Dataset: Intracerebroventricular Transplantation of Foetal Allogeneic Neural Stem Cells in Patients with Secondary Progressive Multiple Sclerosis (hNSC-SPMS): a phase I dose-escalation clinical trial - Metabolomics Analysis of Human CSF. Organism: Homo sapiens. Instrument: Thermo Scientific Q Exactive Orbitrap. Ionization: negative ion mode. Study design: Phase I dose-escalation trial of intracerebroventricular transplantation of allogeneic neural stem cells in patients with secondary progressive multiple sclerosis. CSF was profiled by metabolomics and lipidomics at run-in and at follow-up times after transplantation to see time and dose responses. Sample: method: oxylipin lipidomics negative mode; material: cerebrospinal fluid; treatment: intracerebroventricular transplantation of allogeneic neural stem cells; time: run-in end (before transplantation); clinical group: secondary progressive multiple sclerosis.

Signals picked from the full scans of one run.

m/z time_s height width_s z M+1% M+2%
218.9340 37 5.3e5 3 - - -
666.6973 37 4.7e5 2 - - -
172.9404 37 3.7e5 2 - - -
356.8462 37 9.6e5 2 - - -
540.7509 37 9.1e5 2 - - -
598.7097 37 8.4e5 2 - - -
600.7067 37 6.4e5 2 - - -
542.7480 37 5.5e5 2 - - -
656.6686 37 5.1e5 2 - - -
262.9303 37 4.6e5 3 1 26 64
274.8961 37 4.1e5 2 - - -
228.9026 38 2.5e6 3 - - -
354.8491 38 1.1e6 2 - - -
474.7603 38 8.9e5 2 - - -
272.9591 38 7.6e5 2 1 31 26
286.8616 38 5.4e6 3 - - -
288.8587 38 5.2e6 3 - - -
220.8707 38 3.6e6 4 - - -
102.9554 38 3.5e6 3 - - -
346.8172 38 1.9e6 3 - - -
157.0108 38 1.9e6 2 - - -
290.8558 38 1.7e6 3 - - -
472.7633 38 1.6e6 2 - - -
104.9525 38 1.4e6 3 - - -
225.0612 38 1.4e6 3 1 9 -
588.6808 38 1.4e6 2 - - -
404.7759 38 1.3e6 3 - - -
530.7220 38 1.3e6 3 - - -
590.6779 38 1.2e6 2 - - -
222.8678 38 1.2e6 4 - - -
216.9368 38 1.1e6 3 1 12 -
532.7190 38 1.1e6 3 - - -
414.8047 38 9.0e5 2 - - -
470.7663 38 8.9e5 2 - - -
348.8143 38 8.2e5 3 - - -
648.6366 38 7.6e5 3 - - -
412.8077 38 7.4e5 2 - - -
528.7249 38 7.3e5 3 - - -
646.6397 38 7.3e5 3 - - -
592.6748 38 6.6e5 3 - - -
